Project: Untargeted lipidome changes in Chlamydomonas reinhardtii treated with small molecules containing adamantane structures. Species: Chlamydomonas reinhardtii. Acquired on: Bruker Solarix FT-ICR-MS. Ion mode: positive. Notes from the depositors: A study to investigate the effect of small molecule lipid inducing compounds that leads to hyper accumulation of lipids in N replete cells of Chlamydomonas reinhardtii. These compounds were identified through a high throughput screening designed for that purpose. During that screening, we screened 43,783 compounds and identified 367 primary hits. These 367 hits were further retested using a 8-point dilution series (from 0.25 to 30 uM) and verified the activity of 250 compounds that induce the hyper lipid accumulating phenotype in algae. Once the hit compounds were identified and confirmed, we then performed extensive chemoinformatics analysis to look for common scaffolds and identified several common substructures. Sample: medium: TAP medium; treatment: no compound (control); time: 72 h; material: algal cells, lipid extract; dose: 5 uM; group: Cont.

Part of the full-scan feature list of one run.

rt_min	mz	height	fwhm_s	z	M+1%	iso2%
26.78	1468.321	2.0e6	3	-	-	-
26.78	736.137	2.0e6	4	-	-	-
26.78	1629.033	1.9e6	7	1	56	-
26.80	792.659	6.4e6	8	-	-	-
26.80	736.249	2.4e6	5	-	-	-
26.81	396.315	3.1e6	16	-	-	-
26.81	734.977	2.4e6	12	1	75	-
26.81	792.360	2.3e6	17	1	47	-
26.82	792.442	8.2e6	35	1	49	13
26.82	734.801	4.1e6	17	-	-	-
26.83	749.580	5.8e6	14	1	60	20
26.83	766.392	2.2e6	8	1	53	-
26.84	819.643	6.2e6	51	1	54	-
26.84	762.578	5.4e6	25	-	-	-
26.84	383.317	2.8e6	15	2	48	-
26.85	930.578	1.9e6	32	-	-	-
26.85	1627.040	1.7e6	24	-	-	-
26.86	734.225	3.8e6	4	-	-	-
26.86	380.297	2.8e6	31	-	-	-
26.86	734.170	1.8e6	11	-	-	-
26.87	244.856	5.6e6	3	-	-	-
26.87	818.573	2.0e6	16	-	-	-
26.88	928.505	6.8e6	28	1	54	19
26.88	819.591	4.9e6	25	-	-	-
26.88	749.551	2.7e6	17	-	-	-
26.88	1586.214	2.0e6	16	-	-	-
26.88	396.807	2.0e6	19	-	-	-
26.88	928.348	1.8e6	11	-	-	-
26.89	380.288	5.9e6	17	2	47	-
26.89	383.309	4.3e6	14	2	55	-
26.89	367.748	2.8e6	3	-	-	-
26.89	1454.625	2.1e6	9	1	71	-
26.89	871.339	1.9e6	47	1	59	-
26.89	871.701	1.7e6	8	-	-	-
26.91	868.501	6.1e6	19	1	62	-
26.91	776.525	6.0e6	20	1	52	-
26.91	383.294	4.9e6	14	2	53	-
26.91	154.424	4.4e6	13	-	-	-
26.91	757.503	3.9e6	21	1	37	-
26.91	845.689	1.8e6	4	-	-	-
26.92	396.290	7.6e6	16	-	-	-
26.92	766.518	6.9e6	13	1	53	19
26.92	396.306	4.2e6	22	-	-	-
26.92	154.426	3.7e6	18	-	-	-
26.92	820.596	2.7e6	20	-	-	-
26.92	264.208	1.9e6	15	3	40	-
26.93	367.236	8.4e6	7	-	-	-
26.93	734.316	6.8e6	9	-	-	-
26.93	894.646	5.0e6	24	-	-	-
26.93	434.347	4.5e6	18	2	60	-
26.93	183.637	4.5e6	8	-	-	-
26.93	434.361	2.6e6	20	2	58	-
26.93	766.380	2.1e6	7	-	-	-
26.93	1457.852	1.8e6	9	-	-	-
26.93	368.773	1.7e6	52	-	-	-
26.94	734.288	5.5e6	5	-	-	-
26.95	1932.234	4.9e6	7	-	-	-
26.95	1928.078	4.1e6	7	-	-	-
26.95	749.589	2.3e6	9	-	-	-
26.95	819.533	1.8e6	27	-	-	-
26.96	895.649	3.4e6	23	-	-	-
26.96	1944.792	3.0e6	37	-	-	-
26.96	646.796	2.5e6	5	-	-	-
26.96	646.329	2.1e6	3	-	-	-
26.97	1940.604	4.4e6	7	-	-	-
26.97	895.731	3.0e6	17	-	-	-
26.97	396.791	3.0e6	23	2	25	-
26.97	816.618	2.6e6	16	-	-	-
26.97	367.336	2.2e6	5	-	-	-
26.97	367.343	2.1e6	12	-	-	-
26.97	929.431	1.8e6	35	-	-	-
26.98	792.506	7.8e6	27	1	50	14
26.98	1932.218	5.4e6	74	-	-	-
26.98	1940.588	4.7e6	29	-	-	-
26.99	244.886	4.0e6	7	-	-	-
26.99	816.667	3.5e6	18	-	-	-
26.99	1689.985	2.3e6	6	-	-	-
27.01	183.642	6.7e6	3	-	-	-
27.01	930.571	1.8e6	4	-	-	-
27.02	894.727	4.7e6	16	-	-	-
27.02	928.429	3.1e6	37	-	-	-
27.02	842.500	2.9e6	20	1	59	-
27.03	928.594	5.7e6	21	-	-	-
27.03	421.324	4.8e6	15	1	12	-
27.03	421.340	2.7e6	16	2	57	-
27.03	786.586	2.2e6	9	-	-	-
27.04	734.314	4.2e6	7	-	-	-
27.04	776.469	1.9e6	31	-	-	-
27.05	871.540	8.4e6	7	-	-	-
27.05	842.565	6.8e6	15	1	58	-
27.05	734.289	2.6e6	3	-	-	-
27.05	1688.979	2.3e6	13	-	-	-
27.05	817.671	1.9e6	20	-	-	-
27.06	894.676	3.0e6	3	1	60	-
27.06	421.825	2.8e6	15	-	-	-
27.08	1454.677	4.8e6	5	-	-	-
27.09	435.746	2.8e6	121	2	49	-
27.09	756.447	2.2e6	25	-	-	-
27.09	1688.998	2.1e6	8	-	-	-
27.11	183.642	6.8e6	11	-	-	-
